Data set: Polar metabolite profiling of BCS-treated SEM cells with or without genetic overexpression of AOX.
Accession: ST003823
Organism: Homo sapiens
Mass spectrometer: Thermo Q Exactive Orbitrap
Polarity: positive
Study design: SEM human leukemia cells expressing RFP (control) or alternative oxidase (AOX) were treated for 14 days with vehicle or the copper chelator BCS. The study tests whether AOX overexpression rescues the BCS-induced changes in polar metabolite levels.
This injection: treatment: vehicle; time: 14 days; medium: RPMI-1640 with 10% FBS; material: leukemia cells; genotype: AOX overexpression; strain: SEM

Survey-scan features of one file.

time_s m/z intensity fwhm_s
332 396.977 2.5e5 54
332 413.958 2.3e5 58
332 414.056 1.4e5 37
332 351.997 4.5e4 12
332 139.111 4.3e4 70
332 330.006 4.2e4 22
333 414.220 1.5e5 34
333 810.002 8.0e4 25
333 684.194 6.9e4 51
333 116.143 6.3e4 23
333 141.091 6.2e4 32
335 428.019 7.0e4 15
335 395.992 6.0e4 56
335 227.127 4.5e4 22
335 177.054 4.5e4 47
336 192.086 9.6e4 41
338 778.962 7.1e4 78
338 202.016 4.0e4 35
339 132.096 6.9e4 7
339 103.750 5.6e4 56
339 165.090 4.0e4 13
339 395.967 3.9e4 18
340 89.996 4.8e5 42
340 149.059 3.5e5 6
340 382.998 2.8e5 45
340 103.500 2.4e5 15
340 417.995 2.2e5 47
340 442.035 1.7e5 25
340 89.995 1.6e5 42
340 368.009 1.5e5 82
340 90.108 1.4e5 48
340 239.065 1.2e5 24
340 182.190 1.1e5 18
340 569.169 1.1e5 40
340 382.014 5.7e4 13
340 90.218 5.3e4 10
340 830.898 5.0e4 23
342 535.090 3.0e5 16
342 128.045 9.4e4 20
342 392.982 8.1e4 48
342 133.107 4.6e4 12
343 528.073 4.8e5 16
343 124.039 1.3e5 88
343 581.007 8.3e4 83
343 304.065 7.1e4 7
343 355.004 4.5e4 12
345 394.013 3.0e5 10
345 403.003 2.1e5 9
345 398.974 1.7e5 9
345 160.042 1.5e5 7
345 511.137 8.4e4 6
345 260.076 7.4e4 18
345 171.076 7.4e4 22
345 354.011 5.9e4 26
345 123.013 5.1e4 78
345 320.044 5.0e4 12
345 172.169 4.7e4 19
345 127.050 4.6e4 10
346 128.064 4.2e5 7
346 275.087 3.2e5 24
346 438.058 2.9e5 12
346 631.798 2.9e5 10
346 309.125 2.8e5 9
346 454.052 2.8e5 9
346 141.065 1.5e5 19
346 346.977 1.4e5 78
346 329.059 1.1e5 7
346 697.013 1.1e5 13
346 345.085 1.0e5 7
346 140.016 9.4e4 83
346 285.071 7.6e4 7
346 180.145 7.6e4 41
346 103.955 6.6e4 28
346 91.054 6.4e4 18
346 127.066 6.1e4 12
346 188.091 6.0e4 21
346 248.076 5.5e4 21
346 492.984 5.4e4 13
346 155.056 5.1e4 12
346 76.075 4.3e4 6
348 153.042 2.6e5 54
348 348.992 2.4e5 19
348 672.826 1.3e5 7
348 122.005 7.7e4 22
348 526.021 7.4e4 6
348 338.017 7.3e4 41
348 302.988 7.2e4 72
348 406.013 6.4e4 40
348 253.179 4.8e4 9
349 271.037 2.7e5 10
349 353.004 1.7e5 83
349 128.058 1.7e5 15
349 201.051 6.5e4 28
349 761.578 6.3e4 38
349 227.138 5.5e4 47
349 211.096 5.5e4 15
349 197.044 5.2e4 12
351 352.016 5.0e5 100
351 215.054 3.7e5 13
351 209.091 1.9e5 13
